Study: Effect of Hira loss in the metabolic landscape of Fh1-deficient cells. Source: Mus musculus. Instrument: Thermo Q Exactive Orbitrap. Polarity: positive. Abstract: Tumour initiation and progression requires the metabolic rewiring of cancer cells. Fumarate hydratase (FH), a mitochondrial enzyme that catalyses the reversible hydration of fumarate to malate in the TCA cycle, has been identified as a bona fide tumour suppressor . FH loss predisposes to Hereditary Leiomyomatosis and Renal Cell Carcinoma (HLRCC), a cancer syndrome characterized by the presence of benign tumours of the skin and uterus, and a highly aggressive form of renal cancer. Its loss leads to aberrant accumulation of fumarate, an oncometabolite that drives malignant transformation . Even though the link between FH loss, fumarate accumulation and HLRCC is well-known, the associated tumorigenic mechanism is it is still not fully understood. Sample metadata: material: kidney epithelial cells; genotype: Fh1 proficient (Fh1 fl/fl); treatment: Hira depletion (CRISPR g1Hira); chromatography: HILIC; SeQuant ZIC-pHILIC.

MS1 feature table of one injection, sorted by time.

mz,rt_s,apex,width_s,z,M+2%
86.096,503,3.0e5,5,-,-
199.180,503,2.9e5,12,-,-
265.165,503,2.8e5,14,-,-
162.112,503,2.7e5,14,-,-
142.097,503,2.4e5,40,-,-
190.117,504,4.0e5,12,-,-
308.091,504,3.7e5,16,-,-
212.065,504,3.1e5,25,-,-
786.161,504,3.1e5,8,-,-
129.066,505,7.2e5,40,-,-
427.153,505,3.2e5,5,-,-
432.279,505,2.2e5,21,-,-
405.198,507,1.2e6,31,-,-
279.159,507,5.9e5,46,-,-
176.092,507,4.3e5,13,-,-
212.108,508,1.5e6,55,1,-
385.196,508,6.2e5,31,-,-
234.108,508,5.1e5,15,-,-
195.122,508,3.7e5,35,-,-
127.086,508,3.3e5,34,-,-
122.081,508,2.7e5,20,-,-
350.120,508,2.6e5,20,-,-
172.110,508,2.4e5,24,-,-
263.073,508,2.4e5,13,-,-
398.195,508,2.3e5,10,-,-
283.121,508,2.2e5,32,-,-
424.185,509,1.4e6,55,-,-
216.066,509,7.6e5,29,-,-
193.095,509,5.7e5,30,-,-
290.134,509,5.5e5,5,-,-
307.025,509,3.9e5,13,-,-
336.180,509,3.7e5,13,-,-
235.154,509,3.6e5,5,-,-
102.055,510,1.3e6,5,-,-
236.081,510,6.1e5,27,-,-
518.113,510,4.8e5,12,-,-
198.123,510,4.0e5,38,-,-
212.175,510,3.0e5,46,-,-
492.117,510,2.3e5,8,-,-
88.076,511,1.9e6,9,-,-
344.090,511,9.9e5,10,1,-
146.980,511,9.6e5,54,-,-
180.086,511,8.2e5,50,-,-
142.086,511,5.4e5,40,-,-
445.666,511,3.8e5,7,-,-
486.221,511,2.8e5,13,-,-
392.104,511,2.5e5,9,-,-
199.624,511,2.5e5,9,-,-
386.145,512,1.0e6,40,1,-
212.117,512,4.8e5,33,-,-
657.253,512,4.8e5,31,-,-
246.134,512,3.8e5,3,-,-
193.082,512,3.5e5,9,-,-
235.075,512,3.0e5,5,-,-
212.014,512,2.9e5,47,-,-
276.106,512,2.9e5,6,-,-
399.146,512,2.9e5,9,-,-
658.249,512,2.9e5,5,-,-
178.122,512,2.5e5,7,-,-
237.075,512,2.5e5,13,-,-
126.091,512,2.4e5,16,-,-
148.097,514,1.9e6,12,-,-
173.092,514,3.2e5,31,-,-
257.124,514,2.7e5,9,-,-
227.139,514,2.6e5,35,-,-
414.140,514,2.3e5,10,-,-
596.216,515,6.3e5,10,-,-
385.128,515,5.9e5,13,-,-
124.999,515,5.8e5,10,-,-
169.097,515,3.4e5,14,-,-
259.092,515,2.9e5,9,-,-
275.103,516,2.1e6,39,-,-
120.060,516,1.1e6,5,-,-
203.052,516,1.0e6,29,-,-
219.174,516,4.1e5,12,-,-
97.040,516,4.0e5,34,-,-
86.096,516,3.5e5,12,-,-
339.620,517,7.9e5,39,-,-
505.221,517,4.9e5,10,-,-
336.146,517,4.6e5,16,-,-
487.181,517,4.0e5,13,-,-
448.163,517,3.3e5,16,-,-
286.139,517,2.8e5,10,-,-
162.076,518,9.1e5,63,-,-
113.090,518,6.7e5,22,-,-
344.227,518,4.1e5,15,-,-
151.096,518,3.7e5,11,-,-
602.188,519,2.2e6,28,-,-
120.060,519,1.6e6,13,-,-
98.983,519,6.3e5,15,-,-
280.121,519,4.8e5,23,-,-
244.078,519,4.6e5,12,-,-
519.201,519,4.3e5,14,-,-
359.181,519,4.0e5,9,-,-
99.055,519,3.7e5,7,-,-
120.069,520,2.5e6,10,1,82
270.148,520,1.3e6,52,-,-
446.066,520,9.5e5,13,-,-
438.178,520,7.3e5,10,-,-
396.168,520,6.9e5,10,-,-
422.183,520,6.7e5,24,-,-
168.077,520,6.5e5,16,-,-
390.104,520,6.3e5,9,-,-
506.205,520,5.5e5,16,-,-
358.196,520,5.0e5,8,-,-
307.118,520,4.9e5,13,-,-
196.073,520,4.2e5,8,-,-
213.094,522,2.6e6,48,-,-
308.114,522,2.4e6,11,-,-
391.101,522,1.8e6,26,-,-
104.107,522,1.5e6,12,-,-
502.275,522,1.4e6,15,1,-
114.091,522,1.4e6,68,-,-
448.062,522,8.4e5,15,-,-
215.102,522,6.1e5,65,-,-
400.143,522,5.9e5,29,-,-
421.199,522,4.8e5,10,-,-
97.076,522,3.9e5,11,-,-
330.096,522,3.7e5,9,-,-
136.112,523,1.3e6,53,-,-
488.177,523,1.2e6,20,-,-
84.044,523,1.1e6,8,-,-
195.088,523,9.1e5,60,-,-
380.173,523,7.3e5,21,-,-
252.048,523,6.2e5,33,-,-
487.279,523,5.5e5,10,-,-
114.066,523,4.7e5,9,-,-
158.154,523,4.4e5,23,-,-
98.060,523,3.8e5,14,-,-
492.117,523,2.2e5,8,-,-
385.153,524,1.0e6,15,-,-
603.192,524,5.9e5,24,-,-
615.260,524,3.9e5,21,-,-
241.129,524,3.7e5,15,-,-
133.061,525,7.9e5,11,-,-
422.125,525,4.1e5,22,-,-
235.154,525,3.9e5,7,-,-
76.039,525,3.6e5,9,-,-
98.983,526,8.2e5,9,-,-
601.191,526,5.6e5,6,-,-
445.665,526,2.3e5,9,-,-
296.065,529,1.0e6,20,-,-
468.140,529,7.8e5,10,-,-
246.181,530,5.3e5,8,-,-
86.095,530,4.5e5,8,-,-
537.193,530,3.8e5,11,-,-
185.092,530,3.6e5,7,-,-
286.200,530,3.2e5,9,-,-
402.143,531,1.6e6,14,-,-
447.160,531,1.4e6,43,-,-
212.111,531,8.6e5,36,-,-
439.210,531,4.8e5,10,-,-
401.247,531,4.2e5,7,-,-
126.102,531,4.2e5,11,-,-
353.207,531,3.8e5,13,-,-
147.076,531,3.5e5,13,-,-
129.102,531,3.4e5,10,-,-
288.143,531,3.4e5,8,-,-
212.014,531,3.0e5,7,-,-
258.079,532,3.7e5,9,-,-
128.082,532,3.5e5,10,-,-
193.133,532,3.3e5,7,-,-
570.179,533,6.8e5,5,-,-
385.196,533,4.0e5,8,-,-
316.162,533,3.4e5,8,-,-
86.060,535,1.9e6,13,-,-
260.171,535,1.1e6,13,-,-
146.081,535,8.3e5,16,-,-
310.113,535,4.1e5,7,-,-
114.055,537,6.6e5,9,-,-
247.140,537,6.0e5,7,-,-
305.251,537,4.2e5,8,-,-
245.080,539,6.4e5,10,-,-
376.051,539,6.2e5,8,-,-
127.020,539,4.6e5,11,-,-
143.048,540,2.2e6,10,-,-
196.064,540,1.1e6,9,-,-
108.011,540,7.0e5,9,-,-
501.065,540,6.4e5,5,-,-
148.004,540,6.1e5,9,-,-
98.983,541,7.9e5,7,-,-
132.088,542,1.3e6,15,-,-
72.055,542,9.3e5,5,-,-
136.076,542,9.0e5,43,-,-
418.053,542,5.4e5,10,-,-
325.154,543,1.7e6,13,-,-
465.099,543,7.6e5,7,-,-
90.057,545,1.0e6,9,-,-
87.055,545,2.6e5,16,-,-
87.079,546,1.3e6,10,-,-
472.265,547,9.0e5,13,-,-
332.147,547,8.3e5,20,-,-
131.082,548,2.4e6,12,-,-
115.050,548,1.4e6,10,-,-
258.220,548,3.7e5,16,-,-
258.158,548,3.7e5,10,-,-
86.095,550,1.0e6,15,-,-
190.117,550,3.4e5,17,-,-
600.267,552,1.8e6,9,-,-
523.198,552,1.4e6,14,-,-
646.281,553,1.6e6,8,-,-
428.215,553,8.3e5,7,-,-
451.187,553,7.0e5,13,-,-
416.055,553,6.7e5,12,-,-
91.052,553,6.6e5,15,-,-
98.983,554,1.6e6,15,-,-
386.168,554,1.2e6,10,-,-
440.061,554,1.2e6,9,-,-
71.072,554,1.1e6,10,-,-
86.095,554,1.1e6,5,-,-
296.065,554,9.3e5,9,-,-
166.061,554,3.7e5,10,-,-
88.076,555,1.6e6,8,-,-
125.090,555,5.5e5,24,-,-
71.071,555,3.3e5,23,-,-
748.279,556,8.3e5,7,-,-
164.092,557,5.3e5,13,-,-
88.112,557,4.8e5,5,-,-
228.123,558,4.8e5,5,-,-
383.217,560,1.8e6,30,-,-
702.266,560,8.9e5,9,-,-
98.984,560,7.7e5,20,-,-
229.118,560,5.7e5,5,-,-
313.175,560,5.3e5,23,-,-
286.200,560,4.5e5,7,-,-
169.097,560,2.6e5,16,-,-
344.227,560,2.4e5,21,-,-
188.175,561,3.7e5,20,-,-
136.021,562,6.1e5,15,-,-
166.086,562,5.8e5,38,-,-
167.101,562,5.5e5,21,-,-
406.202,562,5.2e5,28,-,-
225.134,562,4.7e5,15,-,-
401.247,562,4.6e5,19,-,-
187.127,562,4.4e5,27,-,-
396.168,562,2.8e5,14,-,-
102.091,562,2.6e5,10,-,-
180.102,563,3.6e5,5,-,-
84.064,563,3.5e5,27,-,-
422.184,563,3.3e5,19,-,-
189.087,563,3.3e5,10,-,-
125.107,563,3.3e5,23,-,-
156.138,563,3.3e5,20,-,-
86.096,563,3.0e5,5,-,-
205.143,563,2.9e5,16,-,-
190.097,563,2.8e5,6,-,-
156.069,564,9.8e5,17,-,-
111.074,564,6.9e5,16,-,-
212.076,564,6.5e5,13,-,-
141.113,564,5.5e5,24,-,-
332.998,564,4.6e5,23,-,-
385.196,564,3.6e5,9,-,-
136.087,564,3.5e5,15,-,-
537.165,564,3.4e5,7,-,-
300.201,564,2.9e5,9,-,-
92.071,564,2.8e5,9,-,-
657.253,564,2.8e5,7,-,-
170.081,564,2.2e5,8,-,-
321.114,565,2.3e6,10,-,-
382.200,565,1.2e6,21,-,-
86.060,565,9.1e5,22,-,-
92.016,565,8.8e5,10,-,-
231.133,565,6.6e5,22,-,-
578.273,565,5.1e5,23,-,-
344.034,565,4.1e5,25,-,-
138.066,565,3.9e5,15,-,-
231.123,565,3.9e5,16,-,-
158.154,565,3.5e5,20,-,-
150.058,565,3.3e5,12,-,-
506.205,565,3.0e5,12,-,-
190.957,565,2.8e5,12,-,-
447.160,565,2.7e5,16,-,-
199.180,565,2.5e5,5,-,-
101.060,565,2.4e5,14,-,-
157.074,567,2.1e6,14,-,-
88.076,567,1.8e6,13,-,-
402.143,567,1.7e6,20,-,-
217.129,567,1.4e6,12,-,-
328.011,567,1.2e6,31,-,-
187.107,567,1.2e6,22,-,-
116.070,567,1.1e6,24,-,-
241.154,567,9.2e5,26,-,-
149.023,567,6.5e5,16,-,-
212.128,567,5.7e5,9,-,-
111.055,567,5.4e5,23,-,-
236.073,567,5.0e5,20,-,-
232.118,567,5.0e5,9,-,-
332.005,567,4.1e5,17,-,-
226.107,567,4.0e5,13,-,-
151.096,567,3.7e5,21,-,-
217.107,567,3.6e5,9,-,-
339.620,567,3.0e5,13,-,-
351.113,567,2.8e5,16,-,-
271.151,567,2.8e5,12,-,-
231.097,567,2.7e5,15,-,-
117.066,567,2.7e5,9,-,-
294.132,567,2.5e5,8,-,-
213.112,567,2.3e5,10,-,-
146.980,568,1.4e6,21,-,-
212.078,568,7.5e5,10,-,-
178.059,568,7.4e5,19,-,-
139.050,568,5.4e5,13,-,-
82.053,568,5.3e5,15,-,-
146.081,568,4.2e5,19,-,-
246.133,568,3.0e5,16,-,-
129.102,568,3.0e5,5,-,-
144.085,568,2.9e5,23,-,-
162.043,568,2.8e5,6,-,-
172.097,568,2.6e5,12,-,-
93.045,568,2.5e5,7,-,-
218.102,568,2.3e5,15,-,-
180.086,568,2.3e5,12,-,-
290.134,569,2.4e6,12,1,-
212.081,569,1.5e6,29,-,-
257.149,569,1.3e6,24,-,-
323.174,569,1.2e6,26,-,-
157.097,569,7.0e5,12,-,-
113.090,569,6.2e5,22,-,-
168.069,569,5.1e5,10,-,-
219.174,569,5.0e5,17,-,-
276.195,569,4.8e5,22,-,-
196.080,569,4.8e5,12,-,-
233.113,569,4.6e5,13,-,-
126.055,569,4.3e5,22,-,-
353.206,569,3.9e5,14,-,-
186.221,569,3.9e5,15,-,-
178.122,569,3.7e5,10,-,-
136.062,569,3.7e5,8,-,-
501.221,569,3.6e5,7,-,-
370.233,569,3.4e5,12,-,-
99.055,569,3.2e5,5,-,-
336.180,569,3.0e5,20,-,-
438.178,569,2.9e5,12,-,-
198.089,569,2.8e5,8,-,-
151.086,569,2.7e5,15,-,-
261.159,569,2.7e5,15,-,-
193.133,569,2.6e5,17,-,-
299.161,569,2.5e5,14,-,-
142.097,569,2.5e5,6,-,-
509.184,569,2.5e5,9,-,-
331.152,569,2.4e5,14,-,-
156.070,570,1.2e6,15,-,-
298.096,570,7.0e5,21,-,-
446.166,570,4.2e5,17,-,-
130.086,570,3.8e5,20,-,-
349.153,570,3.4e5,17,-,-
109.076,570,3.1e5,21,-,-
403.147,570,2.7e5,9,-,-
127.086,570,2.6e5,10,-,-
400.244,571,2.3e6,27,-,-
157.170,571,7.0e5,21,-,-
350.121,571,6.9e5,20,-,-
380.173,571,5.6e5,32,-,-
610.183,571,3.4e5,28,-,-
297.159,571,2.9e5,13,-,-
89.071,571,2.9e5,10,-,-
198.113,571,2.6e5,20,-,-
126.074,571,2.4e5,10,-,-
156.066,571,2.3e5,10,-,-
151.123,571,2.3e5,17,-,-
74.097,572,1.6e6,31,-,-
156.082,572,9.3e5,19,-,-
170.092,572,6.2e5,26,-,-
144.065,572,4.3e5,19,-,-
126.102,572,3.3e5,23,-,-
173.092,572,2.8e5,15,-,-
336.146,572,2.7e5,6,-,-
183.078,572,2.6e5,10,-,-
331.201,572,2.5e5,19,-,-
112.076,572,2.5e5,20,-,-
239.148,572,2.5e5,21,-,-
212.104,574,2.7e6,31,-,-
190.107,574,8.7e5,24,-,-
123.055,574,7.9e5,24,-,-
198.123,574,3.8e5,20,-,-
97.040,574,3.8e5,23,-,-
384.220,574,3.6e5,19,-,-
128.070,574,3.6e5,8,-,-
391.284,574,3.1e5,12,-,-
312.158,574,2.6e5,8,-,-
200.173,574,2.5e5,9,-,-
174.992,574,2.3e5,5,-,-
239.138,575,1.2e6,20,-,-
212.111,575,7.7e5,16,-,-
141.066,575,4.7e5,20,-,-
128.082,575,3.3e5,15,-,-
130.159,575,3.0e5,8,-,-
185.092,575,3.0e5,17,-,-
365.206,576,7.3e5,20,-,-
279.159,576,6.7e5,32,-,-
189.123,576,4.1e5,8,-,-
212.117,576,4.1e5,20,-,-
244.118,576,3.5e5,17,-,-
245.149,576,2.8e5,13,-,-
270.148,577,1.5e6,28,-,-
656.251,577,9.5e5,23,-,-
146.092,577,7.4e5,9,-,-
364.702,577,4.4e5,13,-,-
275.103,577,3.6e5,17,-,-
394.189,577,3.6e5,6,-,-
